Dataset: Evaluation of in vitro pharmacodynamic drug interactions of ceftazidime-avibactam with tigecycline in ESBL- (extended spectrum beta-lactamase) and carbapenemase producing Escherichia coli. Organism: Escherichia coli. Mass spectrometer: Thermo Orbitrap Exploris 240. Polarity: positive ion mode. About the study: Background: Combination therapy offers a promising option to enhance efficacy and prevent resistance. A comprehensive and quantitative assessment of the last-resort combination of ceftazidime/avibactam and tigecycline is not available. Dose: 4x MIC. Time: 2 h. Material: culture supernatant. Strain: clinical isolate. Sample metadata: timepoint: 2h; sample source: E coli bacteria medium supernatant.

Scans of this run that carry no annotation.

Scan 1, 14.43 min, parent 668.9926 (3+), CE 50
171.078 <9.8> 187.108 <24.0> 195.075 <12.2> 228.412 <100.0> 238.699 <9.8> 251.998 <10.5> 294.154 <13.0> 314.938 <10.7> 602.646 <11.6> 647.658 <49.3> 647.994 <70.5> 648.328 <20.2> 1220.070 <10.6>

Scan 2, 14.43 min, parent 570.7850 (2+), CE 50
127.087 <40.2> 129.102 <100.0> 228.403 <74.8> 228.434 <79.5> 769.377 <49.2>

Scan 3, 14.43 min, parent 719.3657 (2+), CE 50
155.498 <13.3> 171.076 <12.1> 174.923 <9.9> 187.107 <15.1> 228.417 <100.0> 265.827 <9.7> 268.578 <10.3> 287.128 <10.7> 375.861 <9.6> 442.194 <9.9> 600.615 <11.1> 672.820 <9.8> 719.363 <22.4> 727.647 <11.1>

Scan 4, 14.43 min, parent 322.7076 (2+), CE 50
70.065 <12.0> 72.081 <9.9> 84.081 <100.0> 86.096 <13.5> 92.940 <5.7> 102.055 <5.3> 129.102 <6.6> 135.371 <5.6> 175.119 <8.7> 201.122 <5.3> 228.400 <10.7> 228.430 <16.8> 387.272 <6.7> 516.313 <11.2>

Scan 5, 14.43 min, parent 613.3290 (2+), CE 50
167.092 <21.8> 195.087 <25.3> 228.402 <100.0> 228.435 <79.2> 239.113 <73.8> 262.143 <18.0> 269.003 <13.3> 337.335 <15.0> 375.226 <16.7> 489.208 <14.8> 499.065 <16.8> 613.323 <29.2>

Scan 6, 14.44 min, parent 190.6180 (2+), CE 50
56.049 <9.6> 67.054 <2.9> 83.060 <2.6> 84.081 <100.0> 86.096 <7.5> 95.060 <2.1> 110.071 <54.1> 156.077 <40.1> 228.418 <8.9> 251.150 <2.3> 269.162 <2.2>

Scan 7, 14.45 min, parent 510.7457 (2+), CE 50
161.582 <28.9> 228.402 <100.0> 228.434 <80.3> 247.239 <31.0> 260.841 <27.8> 305.108 <32.0> 333.524 <28.2> 468.234 <30.3> 487.385 <31.3> 652.354 <27.5>

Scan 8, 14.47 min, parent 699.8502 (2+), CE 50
147.930 <19.5> 159.076 <26.3> 171.077 <62.3> 188.123 <18.8> 203.782 <21.4> 228.405 <100.0> 228.436 <37.7> 242.113 <27.9> 388.218 <43.1> 983.504 <53.0>

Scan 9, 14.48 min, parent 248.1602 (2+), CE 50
56.049 <7.2> 68.695 <7.1> 70.065 <8.0> 74.060 <16.2> 84.081 <68.2> 105.986 <7.4> 127.703 <7.9> 129.102 <12.5> 130.087 <22.4> 147.112 <9.5> 152.733 <7.3> 228.418 <100.0> 309.720 <6.7> 325.454 <6.9>

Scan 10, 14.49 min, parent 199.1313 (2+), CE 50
56.049 <7.9> 67.054 <4.1> 70.029 <8.6> 84.044 <3.7> 84.081 <100.0> 85.084 <2.3> 86.096 <8.2> 95.060 <4.8> 110.071 <53.3> 116.034 <10.8> 156.077 <45.4> 228.407 <4.1> 269.161 <2.3>

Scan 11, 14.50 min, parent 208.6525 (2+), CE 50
60.056 <9.3> 67.054 <4.8> 69.070 <6.0> 70.065 <87.0> 84.081 <100.0> 85.065 <5.5> 86.096 <16.6> 112.087 <19.1> 129.102 <9.4> 130.086 <12.1> 157.108 <15.5> 183.149 <8.1> 225.172 <7.0> 242.198 <6.2>

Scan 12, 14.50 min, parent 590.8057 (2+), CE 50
127.087 <7.4> 129.142 <4.7> 147.128 <6.0> 163.112 <5.0> 207.265 <5.5> 228.418 <100.0> 228.444 <5.4> 590.805 <6.1> 706.490 <5.2> 712.333 <6.5> 712.617 <5.5>

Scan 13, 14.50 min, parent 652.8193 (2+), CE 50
152.082 <10.2> 166.721 <9.3> 184.385 <10.6> 197.979 <10.2> 223.973 <8.8> 228.402 <100.0> 228.434 <82.8> 360.847 <11.3> 637.214 <10.8> 652.818 <22.1> 1118.412 <10.0> 1289.603 <11.0>

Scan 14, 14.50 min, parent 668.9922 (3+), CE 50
171.077 <27.8> 228.408 <79.3> 481.833 <26.3> 647.663 <100.0> 647.992 <98.2> 671.104 <25.9> 869.399 <28.2>

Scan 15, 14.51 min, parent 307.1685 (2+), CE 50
84.081 <42.9> 110.071 <33.0> 144.919 <12.5> 161.428 <15.4> 228.410 <100.0>

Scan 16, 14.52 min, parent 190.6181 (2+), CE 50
56.049 <7.9> 67.054 <2.3> 83.060 <2.6> 84.081 <100.0> 85.084 <2.4> 86.096 <7.0> 95.060 <4.2> 110.071 <47.7> 156.077 <35.7> 228.400 <4.4> 228.433 <5.7> 251.150 <2.0> 269.160 <2.8>

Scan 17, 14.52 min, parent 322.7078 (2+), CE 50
70.065 <7.8> 72.081 <6.1> 84.044 <6.0> 84.081 <100.0> 86.096 <20.0> 102.056 <3.8> 129.102 <8.6> 137.092 <4.3> 175.118 <8.3> 185.166 <5.4> 201.124 <5.9> 228.418 <47.7> 516.313 <14.3> 624.538 <4.0>

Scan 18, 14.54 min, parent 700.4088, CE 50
84.081 <47.5> 86.060 <48.9> 171.078 <40.5> 175.118 <36.1> 304.163 <100.0> 344.013 <31.7> 367.267 <34.0> 506.326 <32.4> 636.407 <32.4>

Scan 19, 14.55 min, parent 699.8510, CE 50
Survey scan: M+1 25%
84.081 <18.2> 86.060 <10.5> 96.577 <10.9> 126.210 <9.5> 127.388 <14.6> 144.353 <9.8> 228.417 <100.0> 304.163 <11.2>

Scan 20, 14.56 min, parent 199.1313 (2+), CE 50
56.049 <5.9> 67.054 <4.6> 69.070 <3.9> 70.029 <3.3> 72.081 <3.9> 84.081 <100.0> 85.084 <3.6> 86.096 <10.4> 95.060 <4.8> 110.071 <46.0> 116.034 <6.7> 156.077 <43.3> 228.412 <6.3> 269.160 <2.9>

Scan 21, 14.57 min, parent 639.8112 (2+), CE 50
155.083 <18.6> 228.412 <100.0> 410.407 <17.6> 477.591 <20.0> 639.815 <39.1> 805.292 <23.8> 950.478 <21.4>

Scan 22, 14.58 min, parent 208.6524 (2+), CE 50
60.055 <10.9> 67.054 <7.9> 69.070 <7.5> 70.065 <97.1> 84.081 <100.0> 85.065 <7.1> 86.096 <16.1> 112.087 <19.8> 129.103 <10.2> 130.086 <13.6> 157.108 <13.3> 225.171 <7.8> 228.411 <14.2> 242.197 <11.5>

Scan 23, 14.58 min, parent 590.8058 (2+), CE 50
129.982 <40.8> 147.114 <48.2> 163.548 <33.6> 173.026 <36.0> 228.402 <86.7> 228.431 <100.0> 325.693 <35.0> 325.800 <36.6> 639.344 <41.8> 649.128 <35.0> 650.296 <36.1> 712.328 <49.1> 763.296 <36.3> 772.122 <49.6>

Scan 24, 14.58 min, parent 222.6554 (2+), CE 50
53.481 <6.3> 60.056 <14.6> 70.065 <81.6> 86.096 <11.5> 92.733 <5.1> 98.060 <5.5> 114.477 <5.3> 129.336 <5.3> 175.119 <9.1> 176.388 <5.6> 228.418 <100.0> 233.932 <5.9> 281.978 <5.5> 315.109 <5.9>

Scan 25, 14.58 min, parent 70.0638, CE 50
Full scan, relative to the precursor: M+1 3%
43.054 <1.2> 68.049 <0.7> 70.065 <100.0>

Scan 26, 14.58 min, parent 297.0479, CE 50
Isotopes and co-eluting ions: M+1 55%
70.029 <57.3> 84.044 <29.7> 116.034 <100.0> 199.070 <47.3>

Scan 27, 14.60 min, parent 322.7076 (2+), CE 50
84.081 <100.0> 106.519 <12.5> 129.102 <14.7> 228.404 <17.2> 228.430 <26.3> 272.943 <11.7> 471.551 <12.4>

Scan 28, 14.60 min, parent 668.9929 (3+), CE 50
228.399 <53.9> 228.430 <100.0> 591.629 <18.7> 625.471 <18.2> 647.663 <35.1> 647.989 <27.6> 1099.140 <23.7> 1819.935 <23.3>

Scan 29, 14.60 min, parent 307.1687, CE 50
53.072 <38.3> 61.047 <38.2> 70.065 <100.0> 71.068 <51.1> 84.081 <72.7> 90.112 <36.4> 182.835 <40.7>

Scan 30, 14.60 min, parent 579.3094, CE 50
70.065 <24.9> 126.569 <15.5> 170.289 <13.3> 228.355 <14.7> 228.410 <100.0> 228.455 <24.8> 236.676 <15.7>
